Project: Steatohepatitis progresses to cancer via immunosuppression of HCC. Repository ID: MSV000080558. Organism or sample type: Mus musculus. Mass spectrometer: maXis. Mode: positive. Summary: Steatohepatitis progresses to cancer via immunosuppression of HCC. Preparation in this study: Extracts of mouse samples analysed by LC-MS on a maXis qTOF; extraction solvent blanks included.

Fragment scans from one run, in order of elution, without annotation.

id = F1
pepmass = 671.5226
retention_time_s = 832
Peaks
361.2311 3.09
363.2519 2.53
387.2378 2.78
600.4600 2.47
606.5407 3.40
667.5459 3.40
668.4981 5.00
669.4091 2.66
669.5068 26.49
671.5190 100.00

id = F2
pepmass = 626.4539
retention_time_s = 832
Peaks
201.1131 14.11
202.1242 10.55
216.1402 36.01
217.1441 12.79
319.2225 21.90
321.2426 30.86
345.2375 9.23
560.5034 100.00
561.5042 27.71
623.4598 9.50

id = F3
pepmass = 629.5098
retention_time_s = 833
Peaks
216.1357 3.37
319.2220 3.68
321.2448 7.08
322.2390 3.50
560.5023 28.34
561.5074 8.86
626.4705 5.46
627.4946 31.98
627.5839 2.82
629.5115 100.00

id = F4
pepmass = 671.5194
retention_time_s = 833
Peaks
523.7323 2.64
606.5438 7.75
607.5450 2.46
632.4611 2.46
648.1111 3.29
667.7252 3.34
668.5030 3.34
669.4432 6.69
669.5101 28.00
671.5217 100.00

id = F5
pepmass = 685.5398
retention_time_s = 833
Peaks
160.1231 5.68
263.1674 7.79
300.2872 6.74
545.4138 6.87
560.5239 6.34
682.4351 5.68
682.4875 10.44
682.5333 11.10
683.5365 31.05
685.5327 100.00

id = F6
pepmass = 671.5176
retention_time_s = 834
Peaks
223.1277 4.96
325.2014 4.29
387.2557 7.16
488.0868 3.53
631.4590 3.53
652.5161 4.29
668.5007 13.35
669.4301 5.25
669.5113 32.06
671.5219 100.00

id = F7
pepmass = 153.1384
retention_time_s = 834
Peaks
110.0607 6.89
153.1381 100.00

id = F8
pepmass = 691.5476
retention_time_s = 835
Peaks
353.2682 3.09
415.2951 1.10
560.5029 0.98
675.5388 0.90
687.5538 1.37
688.4443 0.67
688.5072 1.10
688.5503 1.71
689.5231 2.12
691.5486 100.00

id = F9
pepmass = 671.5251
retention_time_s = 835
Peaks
164.9212 3.59
204.1048 4.03
330.2743 3.16
387.2487 6.32
531.6187 4.39
604.5125 3.42
633.4760 4.30
669.4199 8.51
669.5090 42.63
671.5235 100.00

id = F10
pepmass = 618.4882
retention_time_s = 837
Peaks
188.1071 3.66
202.1237 6.90
203.1290 3.30
217.1467 6.78
574.4312 6.54
575.4368 2.06
602.4576 16.98
603.4644 5.54
615.5042 3.60
618.4883 100.00

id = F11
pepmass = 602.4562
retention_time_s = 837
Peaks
321.1378 11.61
322.1454 13.51
323.1541 5.54
348.1571 4.64
460.2897 5.06
516.3602 6.37
544.3818 4.76
599.5506 11.96
600.5580 6.19
602.4560 100.00

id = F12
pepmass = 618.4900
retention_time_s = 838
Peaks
188.1074 3.91
202.1233 9.39
574.4355 2.59
602.4604 15.33
603.4585 8.87
604.4730 2.38
615.4832 2.32
615.5286 2.77
615.5775 2.93
618.4893 100.00

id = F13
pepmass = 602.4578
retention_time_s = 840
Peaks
293.1386 3.86
321.1370 11.01
322.1473 9.44
336.1621 4.19
517.3578 4.34
572.4108 6.15
587.4378 4.48
599.4628 4.19
600.5029 4.39
602.4596 100.00

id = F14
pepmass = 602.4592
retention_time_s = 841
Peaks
320.1412 5.24
321.1413 11.02
322.1445 11.08
348.1572 4.43
474.3062 3.96
516.3464 4.23
599.4653 6.51
599.5226 4.16
600.4942 5.64
602.4586 100.00

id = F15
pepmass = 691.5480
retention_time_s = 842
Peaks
85.0990 5.17
160.8943 9.22
190.8879 6.82
227.1468 5.91
353.2528 4.61
549.4848 7.20
595.5649 5.35
665.9138 5.91
688.5793 11.07
691.5507 100.00

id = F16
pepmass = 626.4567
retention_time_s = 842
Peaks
202.1323 8.81
294.2838 9.01
347.2486 16.81
351.1622 6.15
353.2082 7.38
366.2048 17.21
406.2314 7.38
610.3738 10.25
610.4406 10.45
626.4530 100.00

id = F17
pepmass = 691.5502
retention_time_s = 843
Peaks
109.0248 4.74
125.1330 5.21
300.9012 5.69
354.2662 4.74
361.2631 8.06
574.2267 5.21
576.4738 7.82
689.4859 6.87
689.5420 9.24
691.5477 100.00

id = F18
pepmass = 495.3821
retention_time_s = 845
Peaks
123.1188 5.90
161.1429 6.15
314.2829 6.15
332.2914 8.20
397.3849 7.18
453.3400 4.36
489.1928 4.10
492.3849 4.87
493.4545 6.92
495.3857 100.00

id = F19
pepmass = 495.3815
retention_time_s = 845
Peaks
140.0373 6.37
207.1047 6.79
325.0133 5.10
345.2028 6.37
364.8017 9.98
447.1819 5.31
489.8087 6.58
491.2890 4.46
493.3159 5.94
495.3841 100.00

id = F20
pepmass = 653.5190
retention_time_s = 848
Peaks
179.1063 4.64
180.1105 2.80
195.1336 3.87
326.2742 3.87
346.2344 2.90
347.2513 5.22
407.3705 3.29
632.6506 3.48
651.4964 10.25
653.5149 100.00

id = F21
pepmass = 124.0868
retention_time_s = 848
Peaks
123.0540 5.61
123.0915 8.64
123.1215 6.08
124.0400 10.75
124.0872 100.00
124.1643 9.34

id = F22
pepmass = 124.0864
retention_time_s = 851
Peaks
115.9686 1.72
124.0866 100.00

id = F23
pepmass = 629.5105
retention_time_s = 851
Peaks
347.2531 5.70
349.2788 8.91
562.5148 15.59
563.5062 9.08
626.4581 10.15
626.4891 8.55
627.3040 4.18
627.4955 58.94
627.5639 5.16
629.5068 100.00

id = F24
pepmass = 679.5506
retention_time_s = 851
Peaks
339.2494 2.55
537.5061 3.54
591.4835 2.55
608.5377 6.44
611.5688 3.19
658.4730 2.55
676.5407 6.79
677.5358 5.24
677.5745 4.24
679.5518 100.00

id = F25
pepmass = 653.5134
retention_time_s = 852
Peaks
223.1328 1.62
275.1629 5.70
276.1653 1.74
282.2815 2.18
330.2562 1.54
346.2373 1.54
587.5306 1.62
650.4709 2.42
651.4911 6.70
653.5162 100.00

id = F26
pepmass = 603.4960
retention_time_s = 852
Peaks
202.0895 2.54
239.2484 2.29
323.1503 2.66
347.2607 12.51
507.3985 2.17
582.4835 3.22
590.4596 2.54
600.5018 5.33
601.5084 3.66
603.4992 100.00

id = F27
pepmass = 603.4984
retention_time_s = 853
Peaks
142.9379 1.72
319.2287 1.44
347.2548 4.60
348.2637 1.68
590.4493 2.84
591.4600 1.72
600.4842 2.74
601.4783 2.74
601.5115 1.68
603.4981 100.00

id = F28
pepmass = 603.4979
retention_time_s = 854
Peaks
322.1377 1.73
347.2614 8.47
516.3453 1.73
588.4478 2.14
590.4578 4.56
591.4630 2.38
600.4918 2.22
600.5695 2.18
601.4841 4.03
603.4984 100.00

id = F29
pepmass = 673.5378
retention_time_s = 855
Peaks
323.2004 6.56
603.4893 12.29
606.5440 27.05
607.5482 16.94
629.4915 8.20
670.4318 12.71
670.5128 12.84
670.9501 6.15
671.5253 51.51
673.5351 100.00

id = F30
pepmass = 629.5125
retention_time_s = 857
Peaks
319.2229 0.82
347.2213 1.13
347.2562 4.05
562.5211 5.63
626.4762 4.24
626.5315 1.02
627.4216 1.62
627.4985 14.72
627.5687 0.98
629.5126 100.00

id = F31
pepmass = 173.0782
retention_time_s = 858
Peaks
130.0612 6.08
133.0808 7.29
142.1263 5.17
173.0780 100.00

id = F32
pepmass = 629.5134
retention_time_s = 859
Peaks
347.2556 10.61
348.2606 2.76
352.1937 2.50
562.5177 4.40
574.5242 2.42
616.4767 2.37
626.4121 3.41
627.4977 15.31
627.5598 3.19
629.5118 100.00

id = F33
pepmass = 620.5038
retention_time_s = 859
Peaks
142.9389 12.92
188.1077 6.00
202.1244 10.70
539.3129 6.09
576.4451 6.46
604.4725 48.44
605.4817 15.69
617.4734 14.58
618.4877 40.77
620.5032 100.00

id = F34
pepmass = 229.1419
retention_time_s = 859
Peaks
80.9460 9.27
145.9604 9.65
149.0687 14.67
156.1013 10.04
163.9713 7.72
186.9866 11.58
187.0908 9.65
203.0060 15.06
204.0928 10.42
229.1407 100.00

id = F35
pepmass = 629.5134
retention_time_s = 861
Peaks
309.2795 3.11
321.2429 3.95
347.2546 4.25
616.4669 2.61
626.4867 5.09
626.5531 2.73
627.4973 4.37
627.5412 2.31
627.5798 3.45
629.5146 100.00

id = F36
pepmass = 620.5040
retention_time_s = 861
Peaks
142.9375 5.33
202.1223 4.68
217.1460 4.84
539.3140 4.57
604.4771 61.91
605.4721 15.62
617.5309 4.57
618.4577 4.18
618.4974 6.49
620.5037 100.00

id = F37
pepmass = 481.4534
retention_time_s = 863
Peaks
299.2494 0.51
300.2536 0.73
325.2660 0.67
367.3109 0.55
463.4506 0.51
479.4387 10.99
481.4532 100.00

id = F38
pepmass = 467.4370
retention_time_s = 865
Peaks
97.1010 1.75
107.8960 1.89
195.2332 1.75
264.2340 2.03
299.2508 3.14
325.2632 1.89
380.2817 2.10
464.4247 2.03
465.4288 1.96
467.4348 100.00

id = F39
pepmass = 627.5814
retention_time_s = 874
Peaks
216.9227 1.55
321.2428 2.13
579.5842 2.21
610.5900 1.47
616.4844 1.98
624.5392 1.86
625.4060 2.56
625.4443 1.43
625.5767 2.91
627.5800 100.00

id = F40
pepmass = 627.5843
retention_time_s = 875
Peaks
95.0875 1.77
217.1474 1.66
218.9210 2.06
286.8119 1.63
349.2876 2.46
556.4688 1.84
579.5820 2.28
624.5162 2.17
625.3989 2.28
627.5815 100.00

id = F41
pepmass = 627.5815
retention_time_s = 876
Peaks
232.1330 2.07
321.2423 2.34
349.2703 3.22
580.5747 3.30
624.5053 2.91
624.5555 2.30
625.4030 2.26
625.4824 2.68
625.5601 1.84
627.5823 100.00

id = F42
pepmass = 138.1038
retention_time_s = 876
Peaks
120.0824 7.47
138.1016 100.00

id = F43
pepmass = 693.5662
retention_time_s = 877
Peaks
108.0948 1.18
158.9659 2.68
216.9253 1.34
226.9534 2.14
353.2679 2.21
415.2823 1.06
690.5939 1.83
690.8542 1.08
691.5796 1.34
693.5665 100.00

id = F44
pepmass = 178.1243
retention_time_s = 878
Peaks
84.0790 2.90
91.0547 4.56
119.0462 17.20
120.0484 3.21
120.1004 5.18
137.0840 3.42
137.9190 3.21
176.1317 3.63
178.1241 100.00

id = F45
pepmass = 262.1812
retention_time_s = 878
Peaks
131.9638 4.57
159.0837 5.25
161.0949 5.48
180.1299 5.71
204.0275 5.94
220.1771 10.50
221.1671 4.57
246.1609 5.25
260.1738 8.45
262.1821 100.00

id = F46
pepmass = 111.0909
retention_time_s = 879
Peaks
78.9969 10.55
79.9959 11.64
82.9955 9.09
88.0024 45.09
89.0029 18.54
93.9986 11.27
97.0086 43.63
100.0090 20.73
109.0184 10.18
111.0896 100.00

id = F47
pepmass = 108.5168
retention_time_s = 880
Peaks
97.9998 65.00
107.0124 100.00

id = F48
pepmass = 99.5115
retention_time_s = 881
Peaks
78.9976 18.15
88.0029 100.00
89.0008 6.05
91.0092 7.32
95.0572 16.25
96.0071 10.83
97.0072 65.92
98.0051 23.57

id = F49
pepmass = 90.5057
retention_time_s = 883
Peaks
77.9974 11.15
78.9971 18.58
82.9968 7.52
83.9958 4.39
87.0036 100.00
88.0028 59.81
89.0013 7.86

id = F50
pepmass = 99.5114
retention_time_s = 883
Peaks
77.9960 12.07
78.9969 16.21
87.0017 90.53
88.0014 68.95
88.9992 17.76
91.0094 8.11
93.0022 10.17
96.0080 27.25
97.0088 100.00
98.0045 39.48

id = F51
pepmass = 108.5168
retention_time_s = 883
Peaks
76.9998 6.26
77.9971 32.23
83.0001 13.81
85.0981 6.26
86.0085 18.24
87.0041 100.00
90.9463 9.02
95.0311 7.37
96.0094 33.89
98.0130 53.22

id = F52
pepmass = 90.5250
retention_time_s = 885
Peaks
77.9974 18.68
79.0147 5.10
87.0024 100.00
88.0028 58.74
89.0006 5.22

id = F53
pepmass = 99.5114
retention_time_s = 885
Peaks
78.9950 10.37
79.0150 15.98
87.0043 52.25
88.0025 29.81
88.9999 11.02
90.9451 12.10
92.9465 7.78
96.0081 48.17
97.0087 100.00
98.0089 29.81

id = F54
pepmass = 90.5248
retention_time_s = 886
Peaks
77.9969 9.64
79.0164 4.35
87.0028 100.00
88.0019 15.87
88.0228 12.25
89.0064 5.55

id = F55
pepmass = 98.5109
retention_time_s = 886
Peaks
77.9969 13.05
78.9979 18.73
83.9972 13.71
87.0037 100.00
88.0032 51.51
88.9961 13.38
93.0005 7.69
95.0155 9.03
96.0073 43.82
97.0080 77.25

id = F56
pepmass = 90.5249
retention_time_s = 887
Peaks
77.9975 11.83
79.9938 5.19
82.9937 7.28
87.0030 100.00
87.0429 3.09
87.9620 3.27
88.0024 38.40
88.0203 9.74

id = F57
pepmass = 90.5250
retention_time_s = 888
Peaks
77.9964 15.05
79.0180 3.30
87.0025 100.00
88.0028 9.72
88.0202 9.61

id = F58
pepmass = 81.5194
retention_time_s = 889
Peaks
76.5142 100.00
79.0161 97.61
79.5155 8.29

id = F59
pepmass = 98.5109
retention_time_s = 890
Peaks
76.9986 16.66
77.9974 60.60
82.9952 26.27
86.0022 14.14
87.0034 93.95
88.0028 95.46
88.9982 16.16
95.9852 17.18
96.0091 100.00
97.0077 17.18

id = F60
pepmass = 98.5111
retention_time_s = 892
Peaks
77.9976 9.85
82.9942 6.82
86.0053 5.41
87.0029 100.00
90.0051 4.87
90.9451 3.25
91.0087 3.90
96.0081 41.99
97.0087 15.91

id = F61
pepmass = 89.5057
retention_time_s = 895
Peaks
77.9971 19.26
86.0054 11.32
87.0024 100.00

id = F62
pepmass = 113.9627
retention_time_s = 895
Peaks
90.0007 0.86
90.9458 24.26
91.0000 1.30
100.9417 12.77
101.9424 0.84
108.0294 0.75
108.9593 1.82
113.9627 100.00

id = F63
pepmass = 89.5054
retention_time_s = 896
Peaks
77.9974 13.22
86.0047 9.27
87.0027 100.00

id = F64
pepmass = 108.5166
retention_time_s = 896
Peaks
77.9969 18.73
86.0044 4.35
87.0030 100.00
95.0119 3.62
96.0081 38.28
99.9476 9.85
105.0129 4.74

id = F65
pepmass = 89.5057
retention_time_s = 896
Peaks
77.9971 17.42
86.0054 11.61
87.0026 100.00

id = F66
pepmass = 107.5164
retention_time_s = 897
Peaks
75.0078 18.18
76.9996 44.02
77.9957 32.54
84.0128 100.00
86.0054 90.43
87.0044 54.54
93.0194 74.17
95.0096 31.10
97.0080 10.05
97.9513 24.40

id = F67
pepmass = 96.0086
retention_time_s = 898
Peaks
76.9987 4.42
77.9965 24.93
85.0045 3.47
86.0061 12.23
87.0029 100.00
88.0048 3.78
90.9463 9.23
96.0086 34.16

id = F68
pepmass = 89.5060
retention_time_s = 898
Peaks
77.9980 17.49
81.9361 3.22
86.0055 16.58
87.0029 100.00
88.0041 5.69

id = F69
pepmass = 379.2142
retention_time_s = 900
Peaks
166.9806 10.14
195.0067 10.87
295.0322 13.28
327.3820 9.66
335.1701 16.19
336.1663 20.78
337.1840 36.47
338.1810 12.32
355.1929 100.00
356.1958 18.12

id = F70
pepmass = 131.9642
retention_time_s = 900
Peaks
86.0954 100.00
87.0018 10.13
87.0989 16.63
90.9034 15.06
97.0280 11.17
107.9951 9.87
112.9860 12.47
113.9647 66.21
115.9650 32.98
130.0109 16.63
